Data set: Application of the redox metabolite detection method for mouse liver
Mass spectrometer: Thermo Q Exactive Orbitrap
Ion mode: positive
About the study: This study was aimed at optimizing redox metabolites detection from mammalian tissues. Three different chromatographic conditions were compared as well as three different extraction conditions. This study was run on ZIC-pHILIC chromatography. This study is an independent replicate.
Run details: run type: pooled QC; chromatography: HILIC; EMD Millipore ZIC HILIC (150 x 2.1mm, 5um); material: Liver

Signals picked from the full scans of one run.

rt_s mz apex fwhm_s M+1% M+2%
1194 197.117 2.0e4 23 - -
1194 624.235 1.9e4 12 - -
1194 114.055 1.9e4 20 - -
1194 150.091 1.8e4 18 - -
1194 482.405 1.4e4 9 - -
1195 115.964 2.3e4 29 - -
1195 254.175 1.8e4 21 - -
1195 444.849 1.7e4 14 - -
1195 155.070 1.7e4 14 - -
1197 223.064 2.5e4 35 - -
1197 141.127 2.3e4 15 - -
1197 344.034 1.7e4 26 - -
1197 340.915 1.6e4 18 - -
1197 200.173 1.6e4 18 - -
1197 293.174 1.3e4 20 - -
1198 100.039 1.8e4 21 - -
1198 240.943 1.6e4 8 - -
1198 277.179 1.6e4 23 - -
1198 184.133 1.5e4 6 - -
1200 462.820 3.4e4 29 - -
1200 234.134 1.9e4 24 - -
1200 562.767 1.9e4 14 - -
1200 176.989 1.8e4 12 - -
1200 234.149 1.7e4 14 - -
1200 236.897 1.7e4 15 - -
1200 186.113 1.6e4 29 - -
1200 362.871 1.4e4 14 - -
1201 124.076 2.3e4 21 - -
1201 319.149 2.2e4 12 - -
1201 502.813 2.1e4 20 - -
1201 118.065 2.0e4 38 - -
1201 175.133 1.9e4 39 - -
1201 262.165 1.8e4 24 - -
1203 396.848 5.4e4 20 - -
1203 430.823 2.8e4 24 - -
1203 568.784 2.2e4 9 - -
1203 440.837 2.2e4 11 - -
1203 127.087 1.7e4 8 - -
1203 551.218 1.6e4 15 - -
1203 488.358 1.4e4 11 - -
1203 90.055 1.3e4 6 - -
1203 165.113 1.3e4 17 - -
1204 356.856 7.1e4 20 - -
1204 324.859 5.1e4 24 - -
1204 334.874 3.2e4 15 - -
1204 179.091 2.1e4 9 - -
1204 760.219 1.8e4 30 - -
1204 155.154 1.6e4 15 - -
1206 390.831 3.6e4 18 - -
1206 214.180 1.8e4 32 - -
1206 96.081 1.5e4 15 - -
1206 203.223 1.4e4 14 - -
1206 211.133 1.4e4 14 - -
1206 107.086 1.3e4 14 - -
1206 418.856 1.3e4 12 - -
1206 173.081 1.2e4 15 - -
1207 139.018 7.4e4 8 - -
1207 224.913 3.0e4 26 - -
1207 332.331 2.6e4 17 - -
1207 218.043 2.4e4 26 - -
1207 268.902 2.0e4 29 - -
1207 252.890 2.0e4 9 - -
1207 327.078 1.8e4 21 - -
1207 213.149 1.8e4 9 - -
1207 144.043 1.7e4 21 - -
1207 133.086 1.3e4 12 - -
1209 182.024 2.6e4 353 - -
1209 478.793 2.3e4 18 - -
1209 187.097 2.3e4 45 - -
1209 136.112 2.0e4 30 - -
1209 390.877 1.9e4 15 - -
1209 168.102 1.6e4 18 - -
1209 193.159 1.4e4 14 - -
1209 312.892 1.3e4 9 - -
1210 284.867 5.3e4 27 - -
1210 412.822 3.7e4 20 - -
1210 500.869 1.8e4 15 - -
1210 154.050 1.6e4 18 - -
1210 129.091 1.5e4 8 - -
1212 372.830 4.7e4 29 - -
1212 98.984 4.7e4 33 - -
1212 346.031 2.0e4 24 - -
1212 254.994 1.4e4 18 - -
1213 157.086 2.6e4 54 - -
1213 146.081 1.9e4 33 - -
1213 576.411 1.9e4 17 - -
1215 164.136 2.1e4 11 - -
1215 125.060 1.8e4 15 - -
1215 293.174 1.5e4 12 - -
1215 202.144 1.5e4 23 - -
1216 532.385 2.2e4 14 - -
1216 210.170 1.9e4 26 - -
1216 420.798 1.9e4 20 - -
1216 91.054 1.4e4 29 - -
1216 167.082 1.2e4 12 - -
1218 84.044 2.2e4 23 - -
1218 456.812 1.9e4 18 - -
1218 446.797 1.8e4 18 - -
1218 240.886 1.7e4 8 - -
1218 286.212 1.4e4 14 - -
1218 241.216 1.2e4 18 - -
1220 196.938 4.7e4 54 - -
1220 398.817 2.1e4 21 - -
1220 308.856 2.1e4 21 - -
1220 405.300 1.9e4 30 - -
1220 268.190 1.4e4 14 - -
1221 388.804 5.5e4 39 - -
1221 197.117 1.8e4 30 - -
1221 150.092 1.8e4 20 - -
1221 112.931 1.7e4 15 - -
1221 255.232 1.5e4 20 - -
1223 340.833 4.5e4 51 - -
1223 201.112 1.7e4 18 - -
1223 309.227 1.7e4 12 - -
1223 436.772 1.4e4 8 - -
1223 138.066 1.4e4 15 - -
1223 472.787 1.2e4 11 - -
1224 444.770 4.0e4 36 - -
1224 173.081 2.0e4 23 - -
1224 195.138 1.8e4 36 - -
1224 227.164 1.5e4 12 - -
1224 115.964 1.4e4 9 - -
1226 212.912 3.3e4 35 - -
1226 422.779 3.1e4 36 - -
1226 250.897 2.6e4 32 - -
1226 161.905 2.3e4 33 - -
1226 236.868 2.1e4 17 - -
1226 125.036 1.7e4 32 - -
1226 200.201 1.3e4 9 - -
1226 551.217 1.3e4 9 - -
1227 98.984 5.0e4 32 - -
1227 300.811 3.5e4 26 - -
1227 234.134 1.6e4 18 - -
1227 213.149 1.5e4 20 - -
1227 528.743 1.3e4 11 - -
1229 390.802 1.7e4 17 - -
1229 284.876 1.7e4 23 - -
1229 406.776 1.6e4 15 - -
1229 212.165 1.6e4 18 - -
1230 254.865 2.3e4 23 - -
1230 460.744 2.2e4 29 - -
1230 211.097 1.8e4 29 - -
1230 153.102 1.7e4 27 - -
1230 450.804 1.7e4 29 - -
1232 404.778 5.7e4 32 - -
1232 356.807 4.4e4 32 - -
1232 324.830 2.6e4 35 - -
1232 202.892 2.5e4 42 - -
1232 466.778 2.2e4 24 - -
1232 159.100 1.9e4 17 - -
1232 573.220 1.9e4 39 - -
1232 372.781 1.9e4 32 - -
1232 193.159 1.8e4 15 - -
1232 560.690 1.7e4 15 - -
1232 203.143 1.6e4 15 - -
1232 145.123 1.5e4 20 - -
1232 279.180 1.4e4 21 - -
1232 304.863 1.4e4 17 - -
1232 130.123 1.4e4 14 - -
1233 194.877 6.2e4 36 - -
1233 314.787 3.3e4 15 - -
1233 428.796 3.1e4 38 - -
1233 218.866 2.7e4 30 - -
1233 414.791 2.6e4 9 - -
1233 83.060 2.5e4 17 - -
1233 232.842 2.1e4 23 - -
1233 542.690 1.8e4 12 - -
1233 234.149 1.7e4 20 - -
1233 146.165 1.5e4 17 - -
1233 145.931 1.2e4 14 - -
1235 156.946 5.2e4 54 - -
1235 284.837 4.6e4 38 - -
1235 238.891 4.0e4 38 - -
1235 382.796 3.9e4 26 - -
1235 260.858 3.2e4 32 - -
1235 174.113 1.9e4 50 - -
1236 316.815 5.0e4 36 - -
1236 354.780 3.5e4 18 - -
1236 420.751 2.8e4 32 - -
1236 544.717 2.0e4 23 - -
1236 277.180 1.9e4 9 - -
1236 526.716 1.8e4 17 - -
1236 331.012 1.4e4 23 - -
1236 159.157 1.3e4 12 - -
1238 338.806 7.0e4 30 - -
1238 243.981 5.4e4 38 - -
1238 198.923 2.6e4 38 - -
1238 340.804 2.3e4 30 - -
1238 153.958 1.7e4 17 - -
1238 124.059 1.7e4 18 - -
1238 398.770 1.5e4 18 - -
1238 154.050 1.4e4 17 - -
1238 167.143 1.3e4 15 - -
1239 366.822 2.7e4 38 - -
1239 204.160 2.6e4 41 - -
1239 410.820 1.6e4 17 - -
1239 153.066 1.3e4 9 - -
1239 420.798 1.3e4 15 - -
1241 96.928 2.9e4 30 - -
1241 438.753 2.8e4 32 - -
